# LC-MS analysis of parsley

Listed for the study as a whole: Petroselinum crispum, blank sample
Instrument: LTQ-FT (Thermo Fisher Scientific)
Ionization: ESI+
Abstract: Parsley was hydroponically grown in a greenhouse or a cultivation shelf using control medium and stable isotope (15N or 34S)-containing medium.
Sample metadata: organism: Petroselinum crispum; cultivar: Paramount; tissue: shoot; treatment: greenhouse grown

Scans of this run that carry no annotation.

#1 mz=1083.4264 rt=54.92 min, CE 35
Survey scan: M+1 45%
313.3403,3;
409.3984,3;
433.1440,19;
457.1370,3;
519.0404,55;
531.4933,3;
655.2407,11;
673.2063,12;
681.4126,3;
903.2277,9;
921.1097,100;
950.4849,2;
951.4142,3;
954.4747,4;
1021.5708,3;
1038.8835,11;
1064.6958,3;
1065.3728,5

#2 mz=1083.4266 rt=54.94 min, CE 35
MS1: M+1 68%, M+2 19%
367.3485,4;
403.1907,5;
433.0731,29;
519.1526,56;
522.4058,5;
561.2082,4;
655.2668,7;
673.1812,11;
759.3456,5;
835.2733,11;
903.2595,11;
920.6920,15;
921.3295,100;
935.8270,4;
954.4780,5;
1039.5110,7;
1065.1777,21;
1065.9658,6

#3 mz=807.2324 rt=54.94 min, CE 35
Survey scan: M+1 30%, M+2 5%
271.0985,100;
313.1797,3;
349.0754,1;
367.1703,1;
433.0670,5;
475.0009,2;
501.1713,2;
519.0911,84;
520.1205,1;
541.2579,3;
559.1836,12;
789.3914,2

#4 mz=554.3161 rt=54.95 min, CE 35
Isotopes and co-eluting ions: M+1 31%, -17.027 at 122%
253.1387,4;
271.2115,3;
287.8018,2;
289.0319,22;
384.7211,2;
397.1330,2;
403.1965,2;
433.0496,2;
473.0201,2;
482.8997,6;
495.1984,2;
500.9708,25;
518.8781,100;
526.1790,2;
535.5496,4;
536.3401,16;
536.9837,63;
539.4152,2

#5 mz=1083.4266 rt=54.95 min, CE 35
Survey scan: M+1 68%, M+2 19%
433.2860,20;
476.3008,10;
519.0889,59;
520.1940,24;
604.1300,7;
618.1874,10;
673.5778,13;
674.2848,6;
681.2422,8;
921.3069,62;
922.2671,100;
936.5620,7;
955.2928,10;
967.2072,7;
1039.1887,6;
1040.3235,13;
1048.3018,9;
1066.2548,24

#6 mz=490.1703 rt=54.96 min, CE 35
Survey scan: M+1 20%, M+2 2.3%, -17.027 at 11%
147.1555,17;
147.9406,6;
231.1389,4;
301.0372,4;
309.2583,21;
310.1418,10;
353.1542,4;
355.0667,5;
361.3731,5;
380.7173,4;
411.8724,5;
447.3744,9;
462.5533,4;
472.4632,27;
473.0993,100;
474.1765,46;
476.3210,6;
476.9907,8

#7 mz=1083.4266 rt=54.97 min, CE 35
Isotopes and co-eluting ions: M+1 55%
367.1310,2;
379.1118,2;
433.0363,12;
519.1119,24;
632.8607,4;
644.9095,2;
655.2668,4;
662.9879,3;
673.4734,8;
681.0028,8;
835.2949,5;
903.2646,5;
921.2588,100;
954.2440,2;
1015.5004,2;
1038.9703,4;
1039.5771,2;
1065.0620,8

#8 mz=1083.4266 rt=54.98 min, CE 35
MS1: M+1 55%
350.0703,10;
433.1438,22;
519.1569,100;
520.3324,13;
656.3806,11;
673.4242,17;
682.0797,12;
744.3794,12;
781.5966,9;
835.3101,21;
904.2119,17;
921.4550,84;
922.3615,71;
936.2559,10;
954.3339,9;
955.3949,17;
1065.1938,9;
1066.3832,13

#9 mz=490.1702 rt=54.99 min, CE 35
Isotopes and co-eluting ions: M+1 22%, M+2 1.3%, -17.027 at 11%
146.8488,15;
147.8827,20;
297.0677,6;
310.0579,26;
327.0329,10;
345.0393,17;
347.0304,9;
409.8118,7;
429.3936,9;
430.0060,8;
433.4778,15;
446.2545,14;
447.0085,28;
455.2418,8;
465.2715,7;
471.9009,8;
473.3130,100;
474.3493,71

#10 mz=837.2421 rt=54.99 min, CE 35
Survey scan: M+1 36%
257.0984,2;
258.1559,6;
271.1578,1;
286.1590,10;
301.0934,100;
343.1544,2;
463.1937,8;
505.2009,3;
519.1349,1;
531.0895,2;
549.0705,98;
571.3089,1;
589.2781,7;
591.0707,1;
751.2171,4;
819.2905,3

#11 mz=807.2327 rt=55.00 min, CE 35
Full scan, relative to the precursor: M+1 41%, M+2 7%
271.0370,100;
313.1484,2;
367.0762,2;
403.0623,1;
433.0701,4;
474.9967,1;
501.1329,2;
519.1292,89;
520.0848,1;
541.2230,2;
559.2955,13;
721.3306,1;
789.2603,3

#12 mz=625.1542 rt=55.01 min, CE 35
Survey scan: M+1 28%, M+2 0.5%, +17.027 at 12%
177.0935,37;
287.1002,100;
309.1528,3;
317.1926,3;
321.2078,6;
329.0555,29;
339.0398,86;
353.0898,1;
365.2988,2;
395.1555,11;
413.1188,3;
431.2194,2;
449.1451,2;
487.2780,2;
504.9184,1;
571.1859,2;
589.0225,2;
607.0664,21

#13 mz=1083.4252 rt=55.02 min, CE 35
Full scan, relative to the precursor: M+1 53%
367.1959,7;
433.2245,23;
519.0538,100;
520.1876,33;
673.3674,28;
674.1292,6;
680.7594,12;
715.3391,11;
818.4426,7;
903.2867,9;
904.3098,13;
921.3131,50;
922.3561,65;
988.2721,6;
995.4426,10;
1040.0942,6;
1054.7003,7;
1066.5217,18

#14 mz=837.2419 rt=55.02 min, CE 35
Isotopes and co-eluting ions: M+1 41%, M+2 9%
257.9603,5;
286.1505,10;
301.1125,98;
343.1223,1;
463.0570,11;
505.0547,3;
513.2001,1;
531.2249,1;
549.0943,100;
571.2275,2;
589.2213,8;
751.3788,2;
819.0481,3

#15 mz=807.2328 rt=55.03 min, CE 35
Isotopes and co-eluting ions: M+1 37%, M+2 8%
271.1146,100;
313.2220,3;
432.9905,6;
501.2411,1;
503.2956,1;
519.0714,99;
520.0362,2;
541.2947,2;
559.3364,13;
597.3494,1;
644.2882,1;
721.1059,2;
752.7054,1;
789.1491,4

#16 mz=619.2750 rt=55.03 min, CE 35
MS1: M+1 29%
226.1182,6;
228.1277,21;
242.1206,15;
243.2104,9;
255.0882,12;
256.1021,11;
258.2039,22;
273.2014,67;
283.1732,7;
287.2094,6;
299.1818,22;
303.2161,6;
315.2418,34;
317.0820,41;
365.0723,6;
557.3603,8;
583.3068,33;
601.3327,100

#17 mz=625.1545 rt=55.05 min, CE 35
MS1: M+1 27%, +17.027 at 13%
177.0685,29;
194.9344,3;
287.0975,100;
301.2537,2;
309.0848,4;
317.0933,6;
321.1667,5;
329.1183,24;
339.0392,77;
359.1713,2;
395.0532,8;
413.0692,2;
431.0807,3;
487.2938,2;
505.1490,2;
589.0279,3;
606.5840,3;
607.2576,16

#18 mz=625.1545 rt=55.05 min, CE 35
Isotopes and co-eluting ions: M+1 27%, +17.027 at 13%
176.9955,53;
178.1455,31;
287.1634,100;
288.1711,90;
310.2012,14;
329.0359,62;
330.1771,43;
339.0754,99;
340.0594,77;
345.3858,13;
360.2763,15;
396.1050,36;
450.4241,12;
464.1275,12;
572.2033,15;
589.9865,11;
607.5716,52;
608.2443,69

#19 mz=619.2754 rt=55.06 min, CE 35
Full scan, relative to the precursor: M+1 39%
196.1840,8;
226.0610,7;
228.1924,22;
242.1602,14;
243.1779,10;
255.1221,9;
256.1240,10;
258.1301,23;
273.1807,67;
281.1052,7;
283.2528,9;
299.2342,29;
303.2474,10;
315.1553,39;
317.2048,42;
557.3022,7;
583.3038,36;
601.2360,100

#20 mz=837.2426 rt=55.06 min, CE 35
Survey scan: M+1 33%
256.9580,1;
258.1083,6;
286.0829,15;
301.1407,100;
343.1170,2;
367.0706,1;
397.2761,1;
463.1022,10;
505.1324,3;
513.2684,1;
519.0413,1;
531.2100,2;
549.1006,97;
571.2211,1;
589.1985,8;
751.2500,3;
818.7736,2;
819.3740,3

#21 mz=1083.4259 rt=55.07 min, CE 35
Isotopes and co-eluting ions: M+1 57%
313.1401,11;
433.1531,19;
519.0176,27;
519.9829,57;
549.0569,12;
675.3813,27;
758.6929,21;
837.0858,26;
867.1860,14;
921.2690,13;
922.3944,26;
923.3402,100;
951.2510,13;
955.9169,17;
980.8395,13;
1041.2290,10;
1048.0593,12;
1067.4088,33

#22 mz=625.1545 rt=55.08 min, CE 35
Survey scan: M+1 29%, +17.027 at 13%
177.0295,32;
195.1995,3;
287.1162,100;
301.2578,2;
309.1031,5;
317.0071,10;
321.1322,5;
329.2132,28;
339.0974,78;
359.1432,2;
395.0944,7;
413.1971,3;
425.2255,2;
431.1476,3;
463.1362,3;
505.0067,2;
589.0847,3;
607.1003,17

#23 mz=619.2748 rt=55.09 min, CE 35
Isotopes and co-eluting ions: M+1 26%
196.0132,7;
228.1419,20;
242.0824,16;
243.2026,6;
255.1422,10;
256.2137,8;
258.0718,15;
273.1414,69;
281.2398,7;
283.1793,7;
287.3127,6;
299.1340,23;
303.1440,9;
315.1903,28;
317.0699,42;
557.3629,7;
583.2675,32;
601.2585,100

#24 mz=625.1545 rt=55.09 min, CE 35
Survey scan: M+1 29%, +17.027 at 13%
177.0045,37;
178.0164,17;
287.0869,100;
288.1082,63;
318.1348,10;
328.9971,31;
330.2510,36;
339.0520,88;
340.1240,72;
359.1912,16;
366.4022,12;
396.0487,11;
414.2744,11;
426.2209,11;
488.3326,16;
492.2886,9;
582.2484,18;
607.9847,52

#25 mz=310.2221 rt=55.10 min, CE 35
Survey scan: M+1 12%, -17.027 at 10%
102.9465,31;
129.0468,5;
133.0982,2;
146.9908,100;
148.0389,22;
165.0527,2;
173.0247,5;
177.0221,1;
191.0004,4;
205.1077,1;
234.1908,2;
234.9236,4;
251.2026,1;
292.2968,21;
293.1678,73;
301.0776,1

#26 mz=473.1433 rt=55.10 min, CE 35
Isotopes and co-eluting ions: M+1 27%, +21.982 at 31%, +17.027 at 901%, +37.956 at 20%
176.9683,15;
191.1546,8;
213.2210,7;
264.8477,10;
306.7357,16;
327.3074,10;
341.3007,7;
346.9894,15;
352.8121,19;
370.2548,7;
371.3834,15;
388.6883,7;
413.2724,14;
428.0870,8;
446.1207,16;
454.9868,100;
456.0717,11;
463.8779,19

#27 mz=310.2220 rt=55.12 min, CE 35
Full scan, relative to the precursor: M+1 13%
103.0333,30;
129.0852,6;
130.9841,1;
133.0393,2;
146.9781,100;
147.9073,21;
164.9620,3;
165.9862,1;
173.0088,4;
174.9794,1;
190.9622,5;
216.8474,1;
234.9226,8;
249.1338,1;
250.9291,2;
292.2328,16;
293.0231,83

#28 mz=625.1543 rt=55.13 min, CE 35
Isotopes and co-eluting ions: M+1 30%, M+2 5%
176.9856,32;
177.9942,15;
287.1062,100;
288.1646,97;
317.2550,15;
318.2405,9;
322.0460,13;
329.1241,27;
330.1046,23;
339.0204,69;
340.1317,64;
396.1967,23;
505.1555,13;
544.9911,9;
560.1528,18;
590.1888,14;
607.5275,10;
608.1371,56

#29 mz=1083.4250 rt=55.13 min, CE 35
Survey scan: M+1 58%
476.1292,13;
519.7195,15;
520.5021,22;
538.1331,15;
584.7417,11;
780.2479,10;
819.4115,8;
836.3848,17;
859.0953,17;
864.5387,9;
905.4764,21;
921.0945,29;
922.5226,67;
923.2567,81;
955.7993,15;
1041.3264,27;
1049.4742,13;
1067.4448,100

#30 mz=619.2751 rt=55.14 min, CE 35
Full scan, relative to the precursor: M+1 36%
228.0897,13;
229.1326,9;
242.1723,6;
255.0158,7;
256.2288,9;
257.2142,6;
258.1888,10;
259.2045,7;
273.1743,31;
274.1563,34;
299.2007,17;
300.2064,12;
315.1816,20;
316.1590,17;
317.1089,17;
318.1538,22;
584.2565,35;
602.2121,100

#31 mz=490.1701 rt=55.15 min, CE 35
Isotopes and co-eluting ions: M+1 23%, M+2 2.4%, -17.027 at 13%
147.0026,62;
165.1872,3;
193.1208,3;
255.2043,5;
271.3062,3;
272.2151,3;
308.9869,51;
315.1672,4;
352.9726,7;
365.9665,3;
384.9041,6;
429.2861,4;
433.0550,10;
454.1585,4;
472.1679,22;
473.2288,100;
475.1427,4;
476.1279,3

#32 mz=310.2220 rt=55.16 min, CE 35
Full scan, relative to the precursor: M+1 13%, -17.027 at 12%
103.0400,35;
128.9711,6;
130.9700,1;
132.9522,2;
147.0042,100;
148.0663,13;
165.0584,2;
173.0257,5;
175.0254,1;
190.9780,4;
216.9893,1;
234.9737,6;
251.0812,2;
261.0311,1;
293.2138,66

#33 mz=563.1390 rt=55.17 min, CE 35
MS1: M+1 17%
315.1038,100;
477.0612,26;
519.1035,6;
545.0322,4

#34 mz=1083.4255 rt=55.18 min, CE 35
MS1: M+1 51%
366.8442,7;
412.2289,12;
515.1735,9;
519.9558,16;
521.0447,28;
549.9888,11;
552.9954,12;
563.2904,9;
566.5452,7;
652.3854,8;
675.3132,7;
759.0878,7;
823.5093,8;
905.4452,10;
922.3606,14;
923.1686,100;
931.2511,16;
1001.8020,10

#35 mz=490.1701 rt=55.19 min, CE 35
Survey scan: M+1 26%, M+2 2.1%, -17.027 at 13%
147.0540,64;
186.9651,4;
190.8041,5;
308.8784,69;
355.2085,4;
375.3993,6;
387.3595,4;
406.1190,4;
411.5000,7;
429.5152,3;
433.0099,5;
444.2379,4;
454.7405,7;
458.8345,4;
462.5250,14;
471.6561,14;
472.2640,28;
473.1981,100

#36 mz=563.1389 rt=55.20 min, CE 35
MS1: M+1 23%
315.1368,100;
477.0388,25;
519.0804,5;
545.0425,4

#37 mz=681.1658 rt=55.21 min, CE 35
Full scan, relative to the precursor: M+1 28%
258.0193,3;
286.1447,10;
301.0804,100;
343.0909,1;
433.1871,2;
463.0856,4;
505.0101,4;
531.2316,2;
549.0085,50;
595.0800,5;
637.2078,2;
662.4070,5;
663.3919,2

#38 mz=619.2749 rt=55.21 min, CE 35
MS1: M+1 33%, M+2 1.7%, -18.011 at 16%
228.2329,11;
229.0546,7;
243.1797,10;
256.2410,5;
258.2777,8;
273.2150,36;
274.1838,31;
284.2815,6;
299.1708,10;
300.2077,9;
315.1793,16;
316.1878,10;
317.1998,21;
318.2571,15;
558.4625,6;
584.2289,24;
602.2421,100;
603.1837,8

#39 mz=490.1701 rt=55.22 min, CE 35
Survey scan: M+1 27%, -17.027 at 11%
146.9128,100;
308.8706,53;
314.1693,3;
331.1401,6;
353.2685,4;
402.2591,7;
409.1389,8;
429.2643,6;
430.4209,4;
431.4373,6;
445.5305,5;
446.3714,11;
449.0405,4;
454.0567,5;
471.3716,12;
472.0463,24;
473.1541,77;
475.4347,5

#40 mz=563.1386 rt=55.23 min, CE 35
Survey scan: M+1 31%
315.1035,100;
477.0491,26;
519.2426,5;
545.0806,3

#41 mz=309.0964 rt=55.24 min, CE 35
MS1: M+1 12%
146.9963,100;
165.0192,3;
213.1314,3;
233.0995,1;
273.1776,1;
291.0814,37

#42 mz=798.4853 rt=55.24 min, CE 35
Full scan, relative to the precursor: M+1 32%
234.7615,23;
272.1922,12;
278.8884,10;
309.3752,10;
321.1180,28;
322.7813,14;
365.0010,68;
385.1809,11;
409.1437,100;
424.9902,18;
453.1166,55;
469.0329,19;
519.2542,14;
520.0727,17;
583.4426,10;
598.9332,15;
623.6300,12;
780.3559,48

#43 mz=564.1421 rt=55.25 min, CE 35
315.1511,100;
316.1152,32;
477.0708,25;
478.1301,11;
519.0370,6;
520.1056,3;
545.1531,3;
546.1169,2

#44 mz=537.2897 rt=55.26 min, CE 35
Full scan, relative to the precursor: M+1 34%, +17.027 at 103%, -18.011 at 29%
289.2299,11;
356.2250,14;
359.0494,19;
360.7016,5;
367.8639,5;
375.4231,38;
383.0521,5;
403.2346,100;
417.2078,6;
437.4427,7;
440.4804,6;
449.3150,5;
464.5613,8;
470.8873,8;
479.3058,16;
495.5168,10;
519.2734,51;
527.8911,17

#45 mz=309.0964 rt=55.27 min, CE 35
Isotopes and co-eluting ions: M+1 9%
127.0632,2;
146.9534,100;
165.0324,5;
203.1677,1;
213.1385,3;
217.0123,1;
243.1971,1;
273.1746,2;
291.0500,45

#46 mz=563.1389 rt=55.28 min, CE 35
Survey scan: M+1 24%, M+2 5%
315.1421,100;
316.1981,34;
477.1032,26;
478.0350,13;
519.0877,6;
520.0842,3;
545.1974,3;
546.2663,2

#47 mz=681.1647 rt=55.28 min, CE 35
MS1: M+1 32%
258.2191,2;
286.1511,9;
301.0590,100;
433.1425,2;
463.1379,4;
505.1964,4;
531.1096,2;
548.4938,2;
549.0963,52;
595.0077,7;
637.3302,2;
648.2320,1;
662.6132,4;
663.3979,2

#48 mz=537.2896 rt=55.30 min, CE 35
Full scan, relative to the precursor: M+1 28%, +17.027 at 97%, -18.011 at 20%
187.2215,9;
258.2269,10;
288.8936,11;
359.3443,17;
374.3112,65;
375.3244,32;
403.1190,100;
440.5365,10;
463.2493,13;
476.7333,10;
478.1144,8;
478.9689,22;
491.5573,10;
493.1527,17;
501.0917,21;
518.4305,16;
519.2582,99;
520.1043,10

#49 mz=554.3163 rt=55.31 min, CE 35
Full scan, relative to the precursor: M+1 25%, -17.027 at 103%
271.1963,13;
289.1516,37;
464.2271,11;
473.2004,13;
483.0037,4;
494.5024,10;
495.3189,7;
497.4404,4;
501.0037,21;
511.0403,7;
517.7679,6;
518.8055,100;
523.5162,4;
535.4044,7;
536.2447,43;
537.0646,61;
539.3812,5;
545.1844,8

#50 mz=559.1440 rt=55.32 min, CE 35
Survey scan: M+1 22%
231.0681,6;
243.1695,11;
265.0611,23;
283.1667,14;
289.0414,5;
293.1298,22;
311.1071,100;
329.0910,35;
347.0856,31;
415.3548,5;
434.2458,5;
437.0508,7;
455.0898,8;
486.8315,6;
515.3122,61;
523.0015,25;
540.1531,14;
541.1000,39

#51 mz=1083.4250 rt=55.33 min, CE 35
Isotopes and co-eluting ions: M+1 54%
379.0360,3;
385.2889,2;
433.1150,4;
519.0943,71;
645.2378,2;
655.6020,3;
673.2728,7;
681.2091,5;
835.0684,2;
902.6780,5;
903.4191,4;
920.6149,8;
921.2866,100;
945.2992,3;
969.0067,4;
1039.2190,4;
1064.7706,4;
1065.4407,8

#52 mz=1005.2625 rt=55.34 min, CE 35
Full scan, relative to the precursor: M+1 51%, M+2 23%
337.0779,2;
367.2536,1;
421.2381,2;
433.1160,1;
451.1769,2;
475.2798,2;
519.1588,17;
702.8529,2;
888.8806,1;
961.2889,1;
975.1334,100;
986.8961,10;
987.5122,2

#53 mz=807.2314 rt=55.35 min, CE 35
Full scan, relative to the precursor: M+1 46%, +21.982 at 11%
253.0226,10;
253.9753,8;
271.0290,100;
272.0999,73;
289.0966,20;
290.2296,12;
434.2397,7;
470.1205,2;
519.0259,55;
520.2153,94;
522.2992,3;
559.1898,7;
560.2533,14;
631.6790,3;
633.1456,3;
675.5049,3;
722.1942,3;
789.5999,7

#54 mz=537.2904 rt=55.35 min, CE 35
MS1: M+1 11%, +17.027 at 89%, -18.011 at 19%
196.9853,8;
271.0627,13;
289.2218,18;
359.2220,10;
373.2418,10;
374.2623,8;
395.3044,9;
403.3388,82;
417.0699,12;
462.5351,9;
475.5603,11;
476.2006,9;
477.3397,12;
489.0777,12;
491.1663,23;
493.8077,15;
508.3122,10;
519.3602,100

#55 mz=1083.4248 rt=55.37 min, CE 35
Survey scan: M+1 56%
367.3395,1;
385.1193,2;
397.3239,2;
415.2737,6;
433.2097,5;
519.1631,68;
637.4777,2;
655.0220,5;
663.2372,4;
673.2793,4;
681.1289,8;
835.1036,3;
902.8597,5;
903.5281,3;
920.5764,1;
921.2690,100;
1053.3801,2;
1065.2791,16

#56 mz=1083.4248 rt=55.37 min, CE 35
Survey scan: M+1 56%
342.4019,3;
379.2343,4;
397.1085,4;
433.2515,16;
519.2238,41;
520.1314,51;
633.0483,6;
655.1893,6;
656.2536,5;
682.2710,6;
836.2820,6;
857.2933,4;
886.0532,8;
904.4357,8;
921.1499,22;
922.3033,100;
1053.1428,3;
1066.5527,13

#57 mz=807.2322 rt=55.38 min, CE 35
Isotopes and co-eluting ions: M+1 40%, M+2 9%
235.0781,2;
253.1368,8;
271.0410,100;
272.1889,1;
289.1815,23;
433.0828,10;
475.1295,3;
501.0236,3;
519.0829,97;
548.9434,1;
559.1786,21;
674.9744,1;
717.0550,1;
721.2112,2;
763.3294,1;
788.4184,1;
789.3307,3

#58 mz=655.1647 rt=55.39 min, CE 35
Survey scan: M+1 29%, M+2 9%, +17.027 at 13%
271.2721,2;
272.0702,2;
273.1535,2;
317.1738,100;
321.1499,4;
339.0401,51;
359.1781,27;
369.1450,3;
383.1415,1;
425.2148,7;
461.1358,3;
491.2119,4;
522.1667,1;
553.1827,2;
601.2943,3;
619.3852,2;
636.4589,4;
637.2299,14

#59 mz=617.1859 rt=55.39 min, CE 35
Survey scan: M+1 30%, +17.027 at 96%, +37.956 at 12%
315.0065,11;
367.3564,4;
436.3572,6;
454.3317,42;
464.2217,4;
515.0957,5;
527.6047,4;
550.6493,6;
555.4324,5;
569.1397,6;
571.2305,6;
572.5710,9;
573.2877,13;
580.7756,7;
581.4415,10;
589.1801,5;
598.4339,21;
599.3726,100

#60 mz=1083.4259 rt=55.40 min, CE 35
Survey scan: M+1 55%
385.4497,3;
403.1881,2;
415.1451,2;
433.0116,8;
519.1007,65;
543.1241,2;
597.2238,1;
673.3147,10;
681.2203,2;
782.7296,2;
835.2954,6;
903.3002,2;
920.6437,10;
921.2964,100;
962.9484,2;
1023.1593,2;
1039.4407,6;
1065.3024,3
